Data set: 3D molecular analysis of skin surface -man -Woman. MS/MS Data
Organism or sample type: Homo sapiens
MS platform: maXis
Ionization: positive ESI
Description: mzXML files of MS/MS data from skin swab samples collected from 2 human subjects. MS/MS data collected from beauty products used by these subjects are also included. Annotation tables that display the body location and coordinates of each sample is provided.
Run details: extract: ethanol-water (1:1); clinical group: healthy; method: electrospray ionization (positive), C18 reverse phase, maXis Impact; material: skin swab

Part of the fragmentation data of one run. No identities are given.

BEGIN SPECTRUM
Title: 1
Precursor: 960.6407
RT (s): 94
m/z	int %
224.0906	70.7
286.0241	69.0
346.9665	63.8
380.2016	62.1
421.4418	100.0
489.8928	98.3
684.7143	74.2
701.2801	67.3
738.8350	60.3
799.6826	69.0
845.9388	56.9
849.8087	53.5
866.0146	63.8
872.2672	67.3
END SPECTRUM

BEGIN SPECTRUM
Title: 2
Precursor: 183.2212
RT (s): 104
m/z	int %
88.9319	35.3
97.9705	43.6
118.9428	9.0
121.1159	24.1
124.1098	30.8
137.0928	36.8
141.9581	100.0
142.9641	37.6
165.0531	42.1
165.0882	36.1
181.0793	30.1
181.1677	30.8
END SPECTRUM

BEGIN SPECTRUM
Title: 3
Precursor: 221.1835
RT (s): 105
m/z	int %
142.0663	100.0
179.0131	72.9
203.0144	91.7
END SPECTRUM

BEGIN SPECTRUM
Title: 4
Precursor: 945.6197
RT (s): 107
m/z	int %
165.0479	19.7
234.0355	21.1
278.8354	22.5
284.9785	20.7
348.8892	21.6
402.8598	17.4
449.9567	12.7
579.1491	15.5
664.7893	15.0
692.8049	22.5
710.7722	20.7
765.9491	21.6
836.9799	18.3
943.9894	100.0
END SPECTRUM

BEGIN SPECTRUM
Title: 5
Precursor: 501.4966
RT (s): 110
m/z	int %
121.0987	94.1
234.8365	64.7
323.2209	39.2
337.9684	64.7
349.1083	88.3
377.0623	100.0
380.9627	82.3
388.9885	70.6
416.2549	72.5
418.2911	9.8
434.2862	49.0
437.0976	23.5
442.2916	43.1
455.0563	100.0
END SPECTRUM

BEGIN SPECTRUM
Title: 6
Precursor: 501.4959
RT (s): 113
m/z	int %
243.9480	88.4
302.0848	76.8
307.3498	100.0
318.8684	43.5
336.1897	55.1
340.2327	71.0
349.0341	47.8
383.0666	33.3
409.8946	55.1
413.2447	27.5
441.7146	23.2
END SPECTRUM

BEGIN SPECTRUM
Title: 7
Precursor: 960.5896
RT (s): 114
m/z	int %
534.7550	56.9
582.0745	48.3
686.4216	39.7
716.8064	69.0
768.4633	69.0
770.6268	56.9
774.3982	79.3
800.5430	41.4
809.0884	32.8
844.0010	51.7
863.4401	62.1
876.2495	100.0
883.0295	56.9
908.3350	70.7
END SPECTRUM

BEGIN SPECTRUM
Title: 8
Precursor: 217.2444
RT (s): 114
m/z	int %
120.0874	66.7
132.9004	68.4
146.9964	89.5
160.9032	84.2
163.0783	54.4
170.9142	75.4
173.9657	75.4
174.9880	63.2
183.9967	86.0
184.1721	80.7
188.1275	57.9
191.1297	49.1
198.1184	100.0
END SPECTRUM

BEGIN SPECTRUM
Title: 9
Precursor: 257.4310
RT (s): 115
m/z	int %
103.0932	52.0
112.0824	76.0
121.0640	100.0
133.1161	98.0
153.1625	58.0
165.0405	80.0
195.1333	76.0
209.0954	86.0
219.1271	88.0
232.0041	28.0
240.0056	70.0
241.1844	70.0
255.1205	86.0
255.2381	82.0
END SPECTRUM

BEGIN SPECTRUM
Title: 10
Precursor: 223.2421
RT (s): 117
m/z	int %
122.8787	60.7
139.9641	62.3
141.9593	100.0
161.0948	60.7
162.1191	82.0
165.1064	72.1
167.1119	88.5
181.1227	65.6
182.9582	67.2
183.9883	49.2
185.9283	59.0
191.0002	63.9
203.0065	60.7
206.9344	32.8
END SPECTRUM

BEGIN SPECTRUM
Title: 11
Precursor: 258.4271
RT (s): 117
m/z	int %
148.0594	55.3
166.9733	100.0
176.0262	55.3
181.1522	71.4
193.2477	16.1
194.9440	23.2
198.9114	67.8
216.9258	71.4
END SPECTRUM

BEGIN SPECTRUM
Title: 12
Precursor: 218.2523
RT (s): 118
m/z	int %
108.8516	68.8
158.9304	59.0
163.0094	73.8
164.8946	77.0
172.9880	60.6
182.9346	54.1
183.1015	60.6
186.9280	65.6
201.0948	100.0
201.9392	57.4
211.0386	75.4
END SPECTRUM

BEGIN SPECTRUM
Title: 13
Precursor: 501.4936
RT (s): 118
m/z	int %
181.0958	66.7
220.1140	56.1
228.9107	63.7
318.1580	74.3
364.9413	72.8
383.0779	57.6
389.0276	77.3
397.4706	78.8
406.0484	74.3
415.2759	100.0
418.8038	69.7
429.4362	62.2
436.8895	86.4
441.2861	69.7
END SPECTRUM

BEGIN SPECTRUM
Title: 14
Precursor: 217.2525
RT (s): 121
m/z	int %
125.8956	67.3
126.8708	61.8
138.9179	100.0
159.9696	80.0
174.9868	61.8
175.9355	25.5
176.9344	60.0
179.1058	67.3
183.0924	50.9
199.9526	54.5
200.8483	80.0
204.9091	83.6
207.8501	49.1
215.0857	54.5
END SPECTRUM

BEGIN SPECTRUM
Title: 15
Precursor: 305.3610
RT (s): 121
m/z	int %
137.0575	100.0
156.9767	39.1
182.9955	26.4
189.0163	35.6
204.0811	47.1
224.0205	45.9
227.0562	54.0
237.0265	51.7
241.0838	42.5
261.0314	31.0
263.9901	39.1
280.8942	67.8
298.0371	43.7
303.2461	56.3
END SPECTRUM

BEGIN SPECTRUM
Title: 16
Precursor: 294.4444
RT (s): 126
m/z	int %
109.1025	10.3
127.1041	9.2
136.0859	8.1
143.8836	10.9
160.1344	100.0
161.1319	10.3
220.9612	9.2
235.0857	10.3
235.1345	8.4
274.2289	10.3
275.0664	8.7
275.2175	11.2
277.1292	14.5
290.7528	11.2
END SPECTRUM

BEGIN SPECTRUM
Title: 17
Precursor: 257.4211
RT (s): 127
m/z	int %
156.1407	89.5
174.8212	8.8
183.0576	10.5
187.0196	56.1
187.1693	54.4
189.9285	54.4
214.1444	87.7
216.0469	94.7
223.0540	63.2
237.9802	100.0
255.1316	59.7
END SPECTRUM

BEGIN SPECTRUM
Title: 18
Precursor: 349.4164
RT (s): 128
m/z	int %
121.0434	82.7
139.0352	81.0
153.0487	81.0
154.0605	94.8
164.9116	74.1
185.0781	81.0
186.0929	82.7
220.1130	100.0
251.0894	81.0
271.0225	87.9
286.1807	67.2
293.0947	74.1
303.0487	69.0
309.1646	75.9
END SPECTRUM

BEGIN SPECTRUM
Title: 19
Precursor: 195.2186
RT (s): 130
m/z	int %
113.9620	83.3
135.0249	81.2
138.0634	79.2
139.0705	72.9
140.1164	66.7
146.9568	93.8
155.8099	87.5
175.1001	50.0
179.1113	100.0
END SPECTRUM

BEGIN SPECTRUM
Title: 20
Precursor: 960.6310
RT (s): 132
m/z	int %
369.1288	69.6
378.4565	73.2
454.0999	66.0
461.0795	55.3
471.0744	100.0
524.3450	80.3
599.8298	87.5
633.2016	67.8
726.4271	85.7
816.0019	71.4
851.1952	64.3
872.5314	75.0
918.1292	57.1
932.6424	64.3
END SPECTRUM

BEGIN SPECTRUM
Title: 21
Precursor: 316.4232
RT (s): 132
m/z	int %
91.0549	55.2
123.1141	49.0
141.0528	46.9
154.9121	45.8
197.0781	54.2
209.0795	50.0
215.1381	55.2
225.0430	51.0
240.0130	52.1
249.0474	49.0
251.0925	50.0
255.1149	100.0
284.2754	58.4
293.0401	47.9
END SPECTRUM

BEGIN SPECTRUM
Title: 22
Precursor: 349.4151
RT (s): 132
m/z	int %
125.0589	25.5
143.0018	24.0
155.0720	22.6
161.1367	22.1
166.8153	23.6
176.1651	23.1
185.0797	100.0
186.0817	35.1
202.0653	21.6
231.0185	24.5
252.9812	20.7
266.9761	21.6
306.0345	28.4
347.1279	22.1
END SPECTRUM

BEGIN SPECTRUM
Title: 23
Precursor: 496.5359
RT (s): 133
m/z	int %
138.0305	32.9
163.0644	28.2
185.0833	100.0
196.0918	32.3
209.0853	22.4
263.0830	23.5
281.0742	22.9
281.1024	23.5
311.1090	22.9
372.0124	24.1
409.1675	30.6
420.4727	30.0
441.2982	28.2
483.3519	24.1
END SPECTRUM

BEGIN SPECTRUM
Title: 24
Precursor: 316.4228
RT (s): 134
m/z	int %
107.0567	54.6
117.0708	65.1
182.0572	44.2
185.1628	55.8
187.1036	47.6
195.0678	50.0
197.0792	48.8
208.8866	46.5
209.0851	47.6
223.0862	46.5
227.0889	69.8
251.0891	46.5
281.1060	100.0
281.2108	41.8
END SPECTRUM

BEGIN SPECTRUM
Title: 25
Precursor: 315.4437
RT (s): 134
m/z	int %
129.0989	50.0
181.0844	45.0
185.0898	41.3
201.1216	43.8
205.0513	50.0
209.0810	68.8
222.0889	36.3
227.0859	50.0
248.9028	52.5
253.0349	45.0
271.1008	88.8
277.0459	61.2
281.0992	100.0
282.9684	40.0
END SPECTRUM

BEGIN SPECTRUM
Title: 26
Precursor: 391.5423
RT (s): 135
m/z	int %
99.0404	44.6
124.9908	64.1
150.0307	43.5
179.1136	45.7
205.0997	52.2
215.1234	51.1
253.8711	47.8
311.1685	38.0
319.0120	55.4
325.0278	41.3
333.2028	39.1
363.9973	53.3
389.1432	32.6
389.1824	100.0
END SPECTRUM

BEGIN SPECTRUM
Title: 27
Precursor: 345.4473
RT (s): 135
m/z	int %
107.0484	17.4
125.0664	17.1
163.0795	19.8
177.1187	15.9
185.0792	31.8
197.0932	15.1
216.2220	24.4
221.1322	15.9
245.1099	18.6
246.1373	18.2
260.1030	15.9
284.0571	15.9
298.0780	18.2
327.2025	100.0
END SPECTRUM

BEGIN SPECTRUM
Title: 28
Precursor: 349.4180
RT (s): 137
m/z	int %
86.0861	49.4
153.0604	67.8
159.0072	50.6
185.0520	69.0
195.0290	51.7
207.1307	67.8
211.0749	100.0
216.1051	60.9
224.0830	55.2
227.9383	52.9
283.0020	60.9
284.0311	55.2
285.0239	60.9
305.0781	50.6
END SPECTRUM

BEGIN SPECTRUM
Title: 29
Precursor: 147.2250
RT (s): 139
m/z	int %
91.0720	52.3
104.0095	36.5
110.9743	40.2
112.0584	26.2
129.1143	100.0
129.9640	38.3
131.9996	11.2
138.1203	86.0
142.1205	30.8
145.0336	39.3
END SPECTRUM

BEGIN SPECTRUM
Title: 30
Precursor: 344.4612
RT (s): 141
m/z	int %
122.0257	16.0
133.0864	17.9
147.9808	21.3
165.0900	16.3
185.0792	17.9
199.1736	17.5
226.0075	16.0
239.1471	16.0
240.7867	17.9
246.1729	24.0
269.1188	17.5
271.0053	17.1
327.1995	100.0
328.2184	24.3
END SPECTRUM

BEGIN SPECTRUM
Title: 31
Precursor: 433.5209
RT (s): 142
m/z	int %
130.0476	40.6
181.0463	33.3
185.0570	36.9
209.7902	49.6
225.0067	32.4
243.0023	34.2
253.0471	39.6
257.1080	36.0
262.0894	50.4
284.1257	100.0
342.2072	36.9
345.1689	36.9
357.9375	35.1
393.0850	37.8
END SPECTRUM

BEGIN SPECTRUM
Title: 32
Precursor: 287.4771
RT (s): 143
m/z	int %
115.0794	35.9
139.9865	36.7
150.9482	33.6
151.0142	39.1
186.1575	42.2
200.0844	38.3
215.1990	34.4
217.1560	38.3
228.0010	38.3
262.1507	38.3
270.1480	37.5
271.2151	34.4
272.1005	39.8
285.2781	100.0
END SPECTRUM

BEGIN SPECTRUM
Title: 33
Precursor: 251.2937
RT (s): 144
m/z	int %
107.0563	93.6
113.0605	36.2
131.0862	31.9
165.9574	100.0
167.9110	78.8
193.9793	21.3
203.0611	78.8
211.0191	70.2
226.1417	100.0
228.9447	68.1
END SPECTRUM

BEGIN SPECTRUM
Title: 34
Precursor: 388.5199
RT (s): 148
m/z	int %
123.0751	34.3
135.1111	32.8
148.1029	37.2
166.0921	28.5
207.0282	27.7
207.1350	100.0
212.0884	32.8
247.1306	29.9
283.1261	39.4
363.1323	29.2
370.8043	30.7
371.2279	76.7
372.2399	31.4
381.1816	40.9
END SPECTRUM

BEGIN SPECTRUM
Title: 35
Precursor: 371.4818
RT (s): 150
m/z	int %
133.0997	44.6
153.0882	39.7
159.0857	45.8
177.1149	43.3
210.9742	54.2
221.1357	19.3
223.1492	100.0
239.1572	40.9
303.8734	12.0
314.9986	74.7
327.2051	55.4
335.1631	28.9
369.1509	45.8
369.2197	25.3
END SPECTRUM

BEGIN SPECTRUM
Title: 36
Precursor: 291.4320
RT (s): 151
m/z	int %
116.1049	16.6
117.9947	14.3
145.1109	15.6
160.1339	100.0
161.1440	12.0
166.0817	15.9
168.1392	13.6
209.0510	14.9
231.0882	14.3
244.2171	18.2
273.2154	13.0
274.2284	13.0
288.0412	11.7
289.1701	12.3
END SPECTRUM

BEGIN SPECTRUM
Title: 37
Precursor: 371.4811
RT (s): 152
m/z	int %
133.0854	100.0
178.1357	70.7
233.1129	60.0
248.1033	57.3
268.1704	70.7
274.9768	53.4
283.1659	50.7
284.1745	64.0
295.9932	73.4
309.0976	60.0
327.1995	54.7
340.9939	52.0
369.1277	100.0
369.1907	53.4
END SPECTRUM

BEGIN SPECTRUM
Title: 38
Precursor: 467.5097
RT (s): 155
m/z	int %
142.0737	45.3
265.1005	60.0
269.0672	66.6
274.9439	44.0
292.1381	56.0
318.1987	44.0
363.2951	44.0
380.2069	58.6
411.8027	42.7
413.0027	49.3
413.2453	50.6
420.0353	56.0
432.1336	61.3
440.4908	100.0
END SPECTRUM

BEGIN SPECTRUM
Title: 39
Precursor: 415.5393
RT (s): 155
m/z	int %
103.0366	42.4
133.0849	100.0
157.1194	61.2
177.1096	62.4
218.9988	50.6
327.1942	42.4
343.1246	48.2
352.6576	73.0
358.3105	62.4
371.2188	45.9
379.1951	47.1
395.2735	49.4
403.0883	47.1
413.7794	76.5
END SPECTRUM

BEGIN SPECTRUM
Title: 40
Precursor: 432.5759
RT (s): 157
m/z	int %
117.0995	16.1
176.0968	17.4
215.1558	17.8
240.0623	19.0
246.9857	21.9
250.1034	18.2
312.0462	21.9
319.0579	23.6
320.3207	19.0
335.1118	21.1
341.2671	19.4
415.2523	100.0
416.2627	20.7
418.4503	16.9
END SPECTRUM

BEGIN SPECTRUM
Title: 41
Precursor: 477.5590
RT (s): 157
m/z	int %
110.0735	90.3
149.0557	80.7
168.9811	87.1
180.7928	100.0
191.1066	95.2
205.0858	87.1
281.1773	66.1
315.1104	66.1
316.1257	71.0
339.0751	69.3
360.1126	66.1
368.1191	71.0
421.1652	62.9
430.1544	79.0
END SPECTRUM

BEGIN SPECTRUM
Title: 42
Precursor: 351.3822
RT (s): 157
m/z	int %
107.0657	82.7
181.0444	100.0
200.9866	75.0
210.9480	28.8
265.1392	61.5
270.1778	84.6
278.0534	86.5
291.1050	78.8
293.1344	75.0
306.1454	100.0
307.0059	78.8
321.0119	76.9
331.2696	88.5
349.1652	84.6
END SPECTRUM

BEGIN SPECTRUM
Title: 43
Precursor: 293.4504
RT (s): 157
m/z	int %
114.0921	12.7
132.9367	10.2
137.0139	9.2
141.9954	10.7
142.1234	9.7
145.0629	13.0
158.1108	10.2
160.1339	100.0
160.1840	15.5
161.1347	10.0
231.1396	9.2
250.0720	12.2
257.1116	10.0
273.2212	10.2
END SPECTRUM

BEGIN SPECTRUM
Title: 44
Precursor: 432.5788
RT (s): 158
m/z	int %
165.0576	11.6
176.0704	12.2
219.1371	18.5
237.9830	13.9
270.1745	13.9
293.8508	14.9
328.2095	15.2
340.0649	12.2
348.2697	13.9
368.1115	11.9
382.1177	12.6
413.1277	15.6
415.2531	100.0
416.2558	24.5
END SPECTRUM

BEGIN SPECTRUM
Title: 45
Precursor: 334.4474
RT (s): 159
m/z	int %
102.0514	41.0
147.0744	32.8
150.0703	39.4
158.9951	27.1
160.1323	100.0
175.0726	32.0
244.9886	30.3
247.1625	29.5
257.1595	40.2
271.1634	32.0
272.1697	32.0
289.0955	31.2
316.1858	38.5
332.0667	37.7
END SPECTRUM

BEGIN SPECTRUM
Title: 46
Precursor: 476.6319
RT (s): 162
m/z	int %
164.9171	30.0
177.1096	26.2
191.0270	33.1
194.1192	35.0
234.9239	25.0
265.1329	26.9
305.0674	40.6
309.1278	31.9
324.2462	27.5
328.1953	35.6
415.2010	32.5
459.2818	100.0
459.3286	30.6
470.0109	37.5
END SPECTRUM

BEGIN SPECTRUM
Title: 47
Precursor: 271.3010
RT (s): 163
m/z	int %
110.9771	72.9
123.0883	100.0
182.9528	87.5
191.1452	75.0
211.0059	87.5
217.1186	83.4
217.1479	50.0
229.0120	62.5
231.0732	58.3
235.1954	85.5
237.2533	72.9
239.8283	25.0
253.8396	72.9
254.2550	87.5
END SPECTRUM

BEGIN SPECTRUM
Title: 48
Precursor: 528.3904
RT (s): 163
m/z	int %
204.0843	64.3
235.0215	65.7
247.1078	58.6
320.1287	80.0
353.9589	68.6
384.0221	62.8
404.0994	60.0
410.1974	57.1
467.8568	88.6
510.9398	91.4
511.2322	78.6
526.0251	100.0
526.6140	58.6
526.7646	80.0
END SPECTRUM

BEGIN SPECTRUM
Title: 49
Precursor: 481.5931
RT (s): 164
m/z	int %
137.0591	42.4
138.1527	41.6
165.0704	45.6
188.9756	41.6
193.0616	43.2
205.0944	40.8
265.0857	53.6
315.1140	100.0
321.1225	44.8
356.9934	48.0
406.9639	42.4
408.2492	40.8
425.1844	43.2
461.2810	53.6
END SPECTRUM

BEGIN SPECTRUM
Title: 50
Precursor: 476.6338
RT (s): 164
m/z	int %
133.0871	38.5
177.1122	20.7
182.9689	22.5
237.9401	25.3
303.0898	25.8
318.0353	21.1
329.7541	23.0
344.2014	22.1
353.2067	21.1
400.2172	21.1
422.2357	25.3
435.6850	26.8
459.2747	100.0
460.2812	61.5
END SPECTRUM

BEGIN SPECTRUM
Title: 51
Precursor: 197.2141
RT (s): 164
m/z	int %
125.9632	93.6
128.9482	57.5
153.0487	87.2
157.9983	74.5
166.0329	89.4
167.0471	42.6
167.0702	27.7
178.1914	74.5
179.0902	89.4
184.0658	66.0
188.0632	100.0
194.0248	97.9
195.1194	76.6
END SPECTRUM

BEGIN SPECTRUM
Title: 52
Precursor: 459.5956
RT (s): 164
m/z	int %
116.0663	64.4
133.0843	98.6
159.0830	63.0
177.1087	78.1
219.1194	61.6
221.1321	100.0
222.1460	57.5
229.1145	60.3
235.1190	58.9
276.1823	67.1
357.1137	65.8
399.1313	61.6
400.9339	71.2
441.2550	63.0
END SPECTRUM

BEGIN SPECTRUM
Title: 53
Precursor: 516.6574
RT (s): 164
m/z	int %
99.0411	27.2
187.0197	30.2
281.1340	26.0
320.0680	27.2
325.1818	26.6
339.1741	27.8
341.0563	26.0
365.1972	29.6
375.2072	34.3
434.6723	37.9
457.1514	27.8
471.5691	31.4
499.2721	100.0
500.2852	40.2
END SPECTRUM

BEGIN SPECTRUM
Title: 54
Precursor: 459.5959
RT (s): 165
m/z	int %
95.0510	62.8
129.0635	64.1
133.0861	59.0
154.0644	61.5
177.1092	56.4
197.0797	56.4
265.1663	100.0
283.1760	61.5
311.0981	62.8
330.1914	71.8
377.0903	70.5
394.8857	62.8
398.1700	55.1
427.4396	53.9
END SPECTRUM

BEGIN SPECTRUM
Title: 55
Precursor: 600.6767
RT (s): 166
m/z	int %
93.0560	21.9
174.0751	27.1
204.0812	24.5
238.0691	24.5
249.1144	100.0
250.1173	25.0
251.1240	24.5
267.1185	39.6
285.0371	22.9
299.1265	30.7
397.0037	24.5
437.2479	22.9
501.0760	29.7
547.9229	27.6
END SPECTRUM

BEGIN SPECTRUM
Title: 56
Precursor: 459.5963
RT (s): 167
m/z	int %
133.0852	85.1
175.1029	37.6
177.1102	100.0
220.8927	37.6
221.0349	36.2
221.1338	31.2
224.1397	38.3
292.1073	36.2
360.4337	39.7
366.0912	31.9
391.0522	50.4
424.3683	39.7
443.2214	38.3
457.6705	41.1
END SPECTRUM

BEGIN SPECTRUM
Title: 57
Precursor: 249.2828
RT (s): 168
m/z	int %
115.0531	100.0
128.0596	67.5
134.0676	84.4
135.1132	70.1
141.0675	76.6
152.0632	72.7
159.0787	64.9
164.0596	83.1
169.0768	64.9
175.0739	72.7
187.0693	89.6
187.9295	67.5
204.0954	72.7
219.0997	81.8
END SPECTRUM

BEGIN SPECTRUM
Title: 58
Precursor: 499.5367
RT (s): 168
m/z	int %
125.0605	57.7
151.0370	100.0
153.1027	51.3
188.0304	56.4
214.9982	55.1
238.0965	60.3
240.1208	60.3
249.1010	58.9
295.0559	55.1
295.0798	64.1
391.0874	67.9
407.2206	76.9
439.5137	71.8
497.2441	56.4
END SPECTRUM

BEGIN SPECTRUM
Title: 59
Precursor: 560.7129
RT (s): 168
m/z	int %
181.0498	50.5
183.1707	51.6
220.1070	52.7
260.9797	54.8
270.1711	53.8
278.0699	55.9
300.0113	53.8
303.0238	100.0
348.1212	52.7
364.0004	54.8
364.2395	54.8
513.3752	53.8
543.3030	59.1
544.3123	59.1
END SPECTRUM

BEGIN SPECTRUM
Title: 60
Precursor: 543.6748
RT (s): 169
m/z	int %
162.0324	40.0
177.1120	33.3
181.0470	100.0
259.0836	46.7
404.2670	36.3
439.1592	37.0
489.1364	34.1
489.4773	36.3
498.4871	33.3
501.0000	41.5
526.5039	39.3
538.4448	46.7
541.1944	48.9
541.2933	35.5
END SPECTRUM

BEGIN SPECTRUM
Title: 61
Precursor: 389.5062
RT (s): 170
m/z	int %
141.0698	61.3
190.9634	100.0
226.0857	75.8
230.1030	62.9
264.0127	93.6
290.9757	67.8
320.0818	74.2
329.0640	83.9
342.9323	62.9
344.2194	64.5
345.1391	66.1
345.2241	75.8
366.2354	67.8
386.6850	64.5
END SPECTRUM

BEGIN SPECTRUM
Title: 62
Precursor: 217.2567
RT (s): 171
m/z	int %
116.9744	76.7
120.0542	81.7
125.0936	66.7
129.0654	75.0
131.0917	88.3
143.0829	100.0
144.0603	73.3
146.9955	85.0
152.9941	78.3
155.0657	71.7
159.9118	83.3
181.1216	76.7
197.1238	81.7
209.0217	65.0
END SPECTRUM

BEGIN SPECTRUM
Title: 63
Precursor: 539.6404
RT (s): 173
m/z	int %
160.1381	54.0
250.1152	64.4
272.0704	63.2
315.0291	47.1
321.0964	52.9
343.0974	100.0
353.0859	49.4
360.9576	55.2
393.8650	55.2
402.9508	52.9
440.2928	54.0
477.5180	47.1
492.1891	54.0
519.0059	54.0
END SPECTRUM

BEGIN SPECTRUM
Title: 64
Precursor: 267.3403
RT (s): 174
m/z	int %
111.0438	56.8
112.9915	52.7
123.0834	62.2
130.9777	55.4
131.0460	54.1
150.0113	63.5
152.1903	70.3
189.0543	54.1
202.0733	54.1
207.1417	52.7
220.0149	52.7
249.1064	71.6
265.1074	94.7
265.1364	100.0
END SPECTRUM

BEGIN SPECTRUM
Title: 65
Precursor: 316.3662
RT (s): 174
m/z	int %
103.1109	83.3
109.0631	66.7
165.0621	96.3
175.0997	100.0
225.0274	59.2
244.9598	61.1
248.0836	70.4
266.0397	59.2
273.0853	88.9
279.1317	72.2
285.0025	83.3
297.1433	100.0
314.1221	85.2
314.3337	75.9
END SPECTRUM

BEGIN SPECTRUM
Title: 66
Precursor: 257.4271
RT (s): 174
m/z	int %
121.0458	69.7
121.1027	67.9
131.0095	89.3
163.0744	73.2
166.9745	100.0
187.0463	100.0
197.1907	62.5
198.2005	78.6
201.1665	75.0
237.2149	67.9
238.1327	87.5
238.2248	66.1
239.1469	71.5
255.2543	78.6
END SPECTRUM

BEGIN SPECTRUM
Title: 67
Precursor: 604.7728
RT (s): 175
m/z	int %
196.0469	21.8
219.1275	19.4
249.1188	21.8
261.1268	31.9
287.1494	24.1
292.0791	25.0
310.1888	19.9
363.0851	19.0
418.1641	19.4
504.3887	20.8
526.4841	21.8
587.3265	91.6
588.3289	100.0
602.1950	24.5
END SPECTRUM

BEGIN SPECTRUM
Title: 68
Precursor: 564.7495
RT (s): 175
m/z	int %
89.0616	24.0
133.0487	23.1
133.0854	34.8
178.1244	29.9
211.0051	21.3
221.1377	41.2
222.1448	20.8
227.0165	20.8
265.1999	26.7
300.9451	21.7
323.2283	20.4
399.1498	21.7
547.3387	100.0
548.3351	59.3
END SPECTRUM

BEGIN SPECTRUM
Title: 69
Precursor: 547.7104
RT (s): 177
m/z	int %
133.0853	79.0
135.0782	34.1
138.0284	34.8
177.1095	42.0
181.0600	42.0
265.1694	100.0
283.1737	31.9
309.1877	51.5
397.9903	33.3
443.1490	47.1
459.2881	44.9
471.1445	35.5
502.1217	34.8
545.2019	81.9
END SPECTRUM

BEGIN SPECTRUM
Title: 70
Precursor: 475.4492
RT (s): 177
m/z	int %
86.9026	48.4
133.0625	74.2
181.0518	64.5
211.0746	59.7
238.2065	56.4
295.0860	58.0
297.1451	82.3
309.1002	64.5
355.1528	58.0
363.0398	72.6
370.2245	53.2
415.2484	100.0
470.1992	54.8
470.2639	59.7
END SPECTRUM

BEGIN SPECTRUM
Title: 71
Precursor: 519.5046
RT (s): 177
m/z	int %
181.0493	100.0
188.0327	85.7
265.1644	71.4
275.0420	83.9
325.9994	83.9
328.1871	67.8
357.1541	64.3
383.0156	80.4
414.7012	80.4
429.0853	89.3
464.1960	60.7
503.2993	76.8
517.1767	78.6
517.4528	58.9
END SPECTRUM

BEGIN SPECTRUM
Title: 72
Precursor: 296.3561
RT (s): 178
m/z	int %
93.0731	54.6
146.0899	54.6
193.0722	69.1
202.0990	59.8
208.0706	52.6
213.0944	50.5
237.0911	42.3
251.0476	48.5
254.0576	53.6
257.2473	100.0
274.0992	44.3
275.0453	57.7
279.1453	46.4
294.2486	45.4
END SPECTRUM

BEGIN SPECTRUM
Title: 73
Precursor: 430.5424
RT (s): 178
m/z	int %
99.0468	53.8
124.1208	89.2
139.0424	78.5
159.0675	69.2
213.0186	76.9
216.1254	66.2
216.1516	100.0
242.1315	63.1
276.1121	60.0
322.1885	58.5
368.9471	69.2
389.1336	61.5
427.3398	56.9
428.1915	70.8
END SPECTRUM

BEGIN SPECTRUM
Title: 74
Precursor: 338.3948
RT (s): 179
m/z	int %
145.9360	79.6
217.1061	72.9
248.7265	64.4
257.2449	71.2
263.1498	62.7
278.1887	100.0
279.0787	69.5
279.1119	64.4
283.0579	72.9
284.1435	76.2
296.0915	91.5
303.1200	71.2
327.1714	71.2
336.2007	71.2
END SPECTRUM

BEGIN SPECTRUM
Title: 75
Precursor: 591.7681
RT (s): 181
m/z	int %
133.0862	57.3
176.1228	64.0
177.1107	96.0
197.1405	74.7
218.9804	58.7
353.2112	89.4
401.1638	69.4
414.0127	62.7
462.0294	60.0
499.1435	64.0
499.6015	64.0
547.3286	100.0
578.2610	68.0
587.3820	77.3
END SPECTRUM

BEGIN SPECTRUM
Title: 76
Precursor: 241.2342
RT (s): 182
m/z	int %
105.9607	55.3
107.0860	58.9
165.9863	100.0
171.7958	66.0
173.9985	87.5
175.1472	82.1
181.0519	66.0
199.0614	92.9
199.9438	96.4
205.1879	64.3
209.1539	71.4
221.0787	78.5
231.0482	71.4
239.0925	80.3
END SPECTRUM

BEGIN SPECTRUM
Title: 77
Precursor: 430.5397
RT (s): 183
m/z	int %
99.0447	59.0
102.0912	59.0
115.0385	68.0
129.1081	76.9
159.0660	53.9
197.0621	65.4
216.1201	100.0
242.1312	60.3
284.1599	56.4
299.8724	64.1
303.0470	57.7
373.0776	65.4
375.0824	61.5
421.1513	60.3
END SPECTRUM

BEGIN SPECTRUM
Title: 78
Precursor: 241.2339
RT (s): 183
m/z	int %
109.0942	54.4
111.0794	66.7
113.0041	85.9
159.9719	59.7
167.9708	75.4
181.0494	93.0
187.1088	68.4
196.0858	66.7
205.0850	71.9
206.8811	50.9
219.0773	63.2
223.8887	57.9
225.1109	100.0
239.1259	75.4
END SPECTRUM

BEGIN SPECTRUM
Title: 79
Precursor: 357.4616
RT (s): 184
m/z	int %
160.0572	39.9
202.1111	57.3
216.0865	38.5
219.1211	42.0
230.1101	42.7
250.1511	100.0
252.1301	42.0
274.1476	35.7
302.9356	49.7
312.0409	35.7
327.1668	37.1
334.8440	35.7
349.1863	83.9
349.6896	43.4
END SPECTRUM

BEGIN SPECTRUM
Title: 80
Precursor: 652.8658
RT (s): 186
m/z	int %
133.0844	29.8
170.0603	24.6
170.8135	19.3
176.1011	23.2
221.1401	20.2
310.1914	18.9
313.1066	24.6
390.0786	21.0
397.2470	30.7
547.3309	28.1
600.0373	19.7
623.7277	28.5
635.3825	100.0
636.3870	50.0
END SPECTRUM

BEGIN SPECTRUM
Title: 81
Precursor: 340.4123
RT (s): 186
m/z	int %
115.0349	56.0
125.1021	61.0
144.0742	50.0
181.0464	56.0
187.1385	46.0
188.1196	48.0
239.1619	46.0
297.1154	61.0
305.1560	73.0
324.9899	50.0
329.1953	100.0
329.6831	74.0
330.1903	49.0
338.1968	46.0
END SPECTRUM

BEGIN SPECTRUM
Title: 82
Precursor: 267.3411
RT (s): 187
m/z	int %
102.0468	82.0
131.0025	67.2
133.0989	70.5
141.9591	83.6
168.9570	73.7
172.9630	86.9
180.0490	67.2
207.0706	100.0
207.1499	86.9
209.1189	83.6
237.1077	90.2
244.1132	80.3
265.1436	72.1
265.2123	68.8
END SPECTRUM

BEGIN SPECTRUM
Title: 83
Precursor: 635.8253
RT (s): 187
m/z	int %
178.1161	52.9
221.1386	100.0
232.1649	58.8
265.1589	54.1
293.0416	64.7
353.2236	57.6
361.1536	56.5
432.8344	55.3
465.3357	81.1
528.2056	56.5
547.3333	64.7
621.8168	78.8
632.9344	61.2
632.9945	70.6
END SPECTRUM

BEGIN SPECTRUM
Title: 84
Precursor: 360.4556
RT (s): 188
m/z	int %
144.0764	37.9
169.1174	45.1
197.1100	52.9
205.0892	37.9
210.1213	43.1
214.0879	35.9
219.1153	100.0
235.0950	37.9
239.1495	57.5
263.1423	36.6
263.1528	41.2
285.1599	68.6
294.1700	36.6
338.7034	42.5
END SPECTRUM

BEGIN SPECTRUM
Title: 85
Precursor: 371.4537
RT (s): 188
m/z	int %
133.0874	61.2
152.0575	76.3
208.0988	100.0
209.1529	61.2
221.1107	63.8
230.1111	58.7
236.1408	65.0
239.1434	68.8
252.1230	63.8
275.1402	62.5
348.1622	61.2
360.2014	66.3
360.7078	68.8
369.2195	96.3
END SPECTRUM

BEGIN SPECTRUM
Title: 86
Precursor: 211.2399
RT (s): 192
m/z	int %
107.0899	64.8
127.1085	100.0
135.8375	70.4
142.1513	66.7
147.0097	77.8
149.0527	100.0
150.0624	75.9
151.0780	81.4
163.9724	88.8
167.0669	70.4
167.1338	85.2
189.1225	96.3
209.0731	64.8
209.1623	87.0
END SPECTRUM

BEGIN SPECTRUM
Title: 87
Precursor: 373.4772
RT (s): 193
m/z	int %
104.0138	24.4
109.1046	24.4
133.0887	43.2
144.0733	62.4
166.0897	35.5
175.1443	38.0
177.1122	34.6
188.1022	59.8
193.1582	33.3
211.0367	24.4
211.1714	100.0
212.1717	32.9
232.1288	28.6
254.1396	26.1
END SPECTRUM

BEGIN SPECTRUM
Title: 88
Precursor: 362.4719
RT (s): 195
m/z	int %
122.0878	42.6
133.0859	100.0
134.0896	39.7
146.0947	38.3
155.0979	43.3
177.1102	95.1
178.1165	43.3
186.0383	48.2
199.1264	70.9
221.1362	66.0
222.1360	37.6
243.1574	37.6
294.0752	50.4
296.6841	36.2
END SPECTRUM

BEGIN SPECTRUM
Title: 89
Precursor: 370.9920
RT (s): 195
m/z	int %
133.0878	29.4
144.0793	25.4
166.0914	31.6
188.1063	32.8
210.0843	27.1
221.1378	26.6
232.1321	35.6
254.1400	26.6
308.0727	33.9
309.1317	32.8
362.2178	54.2
362.7214	100.0
363.2786	39.0
363.7300	29.4
END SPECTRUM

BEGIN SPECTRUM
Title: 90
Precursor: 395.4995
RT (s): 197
m/z	int %
133.0831	46.7
166.0898	57.2
188.0995	70.3
189.1064	32.4
210.1154	53.3
221.1350	45.1
232.1263	100.0
255.1444	31.3
265.1613	53.9
309.2017	32.4
384.2361	76.9
384.7373	78.0
392.7456	70.3
393.2389	59.3
END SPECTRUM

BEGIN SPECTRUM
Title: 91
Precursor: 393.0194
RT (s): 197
m/z	int %
133.0851	41.9
166.0900	13.4
177.1112	24.5
188.1034	21.2
221.1401	53.5
232.1308	38.1
242.8348	17.2
243.1604	13.4
340.2063	16.4
351.2076	18.7
370.7530	13.6
384.2362	100.0
384.7360	55.3
385.2451	32.3
END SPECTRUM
